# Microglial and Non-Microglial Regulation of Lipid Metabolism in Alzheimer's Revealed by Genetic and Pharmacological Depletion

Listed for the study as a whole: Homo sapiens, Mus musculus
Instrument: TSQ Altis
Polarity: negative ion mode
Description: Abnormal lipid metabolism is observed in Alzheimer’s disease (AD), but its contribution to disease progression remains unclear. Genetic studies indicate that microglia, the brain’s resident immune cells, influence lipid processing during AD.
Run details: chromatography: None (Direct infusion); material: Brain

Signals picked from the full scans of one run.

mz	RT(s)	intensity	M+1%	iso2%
705.2	46	6.2e4	-	-
663.7	46	6.0e4	-	-
874.1	46	5.4e4	-	-
891.1	46	5.3e4	-	-
671.7	46	5.3e4	-	-
655.8	46	4.7e4	-	-
960.0	46	4.1e4	-	-
706.3	47	8.0e4	38	-
631.0	47	7.1e4	-	-
699.8	47	6.6e4	-	-
670.0	47	5.8e4	-	-
829.4	47	5.3e4	-	-
913.5	47	5.2e4	-	-
617.3	47	4.2e4	-	-
916.0	47	3.5e4	-	-
760.7	47	1.1e5	-	-
659.4	47	9.6e4	-	-
825.8	47	6.8e4	-	-
670.7	47	6.5e4	-	-
870.0	47	6.3e4	-	-
652.0	47	5.4e4	-	-
646.3	47	5.1e4	-	-
674.6	47	4.6e4	-	-
619.4	47	4.5e4	-	-
944.7	47	3.6e4	-	-
993.3	47	3.4e4	-	-
982.0	47	2.4e4	-	-
682.3	48	7.1e4	-	-
626.4	48	6.5e4	-	-
642.3	48	6.1e4	-	-
654.3	48	5.5e4	-	-
614.7	48	5.3e4	-	-
622.6	48	5.0e4	-	-
953.8	48	4.9e4	-	-
965.9	48	4.9e4	-	-
633.7	48	4.7e4	-	-
607.7	48	4.7e4	-	-
936.1	48	4.3e4	-	-
972.8	48	4.2e4	-	-
712.9	48	3.5e4	-	-
857.2	49	9.9e4	-	-
873.4	49	9.8e4	-	-
647.1	49	7.6e4	-	-
601.3	49	7.3e4	-	-
608.4	49	6.3e4	-	-
803.7	50	7.2e4	-	-
610.9	50	5.7e4	-	-
926.2	50	5.1e4	-	-
938.3	50	5.1e4	-	-
854.0	50	5.0e4	-	-
911.0	50	4.1e4	-	-
891.9	50	4.0e4	-	-
754.0	51	1.6e5	-	-
900.4	51	7.4e4	-	-
884.8	51	7.2e4	-	-
946.2	51	6.1e4	-	-
959.0	51	4.1e4	-	-
602.5	51	7.1e4	-	-
907.9	51	6.1e4	75	-
829.8	51	5.3e4	-	-
801.5	51	4.9e4	-	-
913.9	51	3.9e4	-	-
940.1	51	3.9e4	-	-
950.9	51	3.5e4	-	-
656.7	52	7.1e4	-	-
667.8	52	4.8e4	-	-
798.1	53	1.0e5	-	-
640.1	53	7.7e4	-	-
994.7	53	6.1e4	-	-
733.9	53	5.9e4	-	-
614.8	53	5.8e4	-	-
611.8	53	4.9e4	-	-
610.2	53	4.9e4	-	-
828.2	53	4.5e4	-	-
990.6	53	4.4e4	-	-
883.9	54	8.2e4	-	-
867.5	54	7.9e4	-	-
987.2	54	5.7e4	-	-
953.5	54	4.4e4	-	-
957.5	54	3.8e4	-	-
909.1	54	3.2e4	-	-
650.8	55	6.3e4	-	-
604.7	55	6.2e4	-	-
628.6	55	5.4e4	-	-
784.2	55	5.4e4	-	-
903.0	55	4.4e4	-	-
737.6	55	9.3e4	-	-
988.9	55	4.5e4	-	-
941.8	55	4.4e4	-	-
869.0	56	5.3e4	-	-
